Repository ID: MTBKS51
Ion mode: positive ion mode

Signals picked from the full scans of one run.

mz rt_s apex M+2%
528.406 863 7.9e1 -
487.356 863 5.8e1 -
556.430 863 4.4e1 -
121.958 863 4.2e1 -
600.464 864 4.1e1 -
464.415 864 7.0e1 -
615.486 864 4.7e1 -
223.984 865 6.1e1 -
572.451 865 6.1e1 -
450.398 865 5.1e1 -
476.407 865 5.0e1 -
366.313 865 5.0e1 -
529.422 865 3.9e1 -
174.958 865 3.9e1 -
448.381 865 3.9e1 -
149.021 865 3.3e1 -
466.420 865 5.9e1 -
443.333 865 5.5e1 -
492.444 865 3.7e1 -
746.556 866 5.6e1 -
440.345 866 5.5e1 -
409.353 866 3.6e1 -
419.334 866 3.5e1 -
496.412 866 6.1e1 -
284.903 866 3.8e1 -
426.400 866 3.8e1 -
145.952 866 3.6e1 -
182.958 867 1.0e2 -
702.530 867 7.2e1 -
467.430 867 3.8e1 -
576.534 867 3.3e1 -
524.506 867 3.2e1 -
528.415 867 7.8e1 -
483.399 867 4.3e1 -
540.444 867 3.9e1 -
478.429 868 5.8e1 -
422.361 868 4.1e1 -
790.574 868 3.7e1 -
616.472 868 3.5e1 -
572.438 869 5.5e1 -
529.428 869 5.2e1 -
335.269 869 5.1e1 -
427.371 869 5.0e1 -
407.326 869 3.2e1 -
556.441 869 4.5e1 -
176.951 869 3.2e1 -
438.387 870 1.0e2 -
452.401 870 9.7e1 -
424.375 870 6.4e1 -
450.406 870 5.2e1 -
410.352 870 6.7e1 -
408.356 870 6.3e1 -
423.343 870 4.1e1 -
379.296 870 3.5e1 -
522.489 870 3.2e1 -
445.323 871 5.1e1 -
485.385 871 3.5e1 -
401.285 871 3.5e1 -
174.955 871 4.1e1 -
492.438 871 3.9e1 -
142.989 871 3.7e1 -
672.516 872 3.8e1 -
409.356 872 3.6e1 -
476.415 872 5.6e1 -
475.403 872 4.8e1 -
488.406 872 3.8e1 -
536.499 872 3.5e1 -
571.453 873 4.4e1 -
141.923 873 4.2e1 -
475.396 873 4.1e1 -
427.377 873 6.8e1 -
284.907 873 4.3e1 -
504.442 873 3.8e1 -
658.503 874 9.4e1 -
466.423 874 7.3e1 -
452.408 874 9.6e1 -
149.023 874 4.2e1 -
517.433 874 3.7e1 -
256.258 875 1.2e2 -
223.987 875 5.8e1 -
462.403 875 4.7e1 -
435.360 875 3.8e1 -
141.919 875 3.5e1 -
438.388 875 9.2e1 -
424.366 875 7.2e1 -
490.431 875 5.9e1 -
450.398 875 5.5e1 -
628.508 875 4.0e1 -
659.509 875 4.0e1 -
508.466 875 3.9e1 -
396.337 876 5.4e1 -
422.364 876 4.7e1 -
530.450 876 4.2e1 -
522.472 876 3.9e1 -
419.334 876 3.7e1 -
527.427 876 4.8e1 -
746.560 877 5.6e1 -
540.433 877 4.9e1 -
467.434 877 4.1e1 -
367.186 877 4.0e1 -
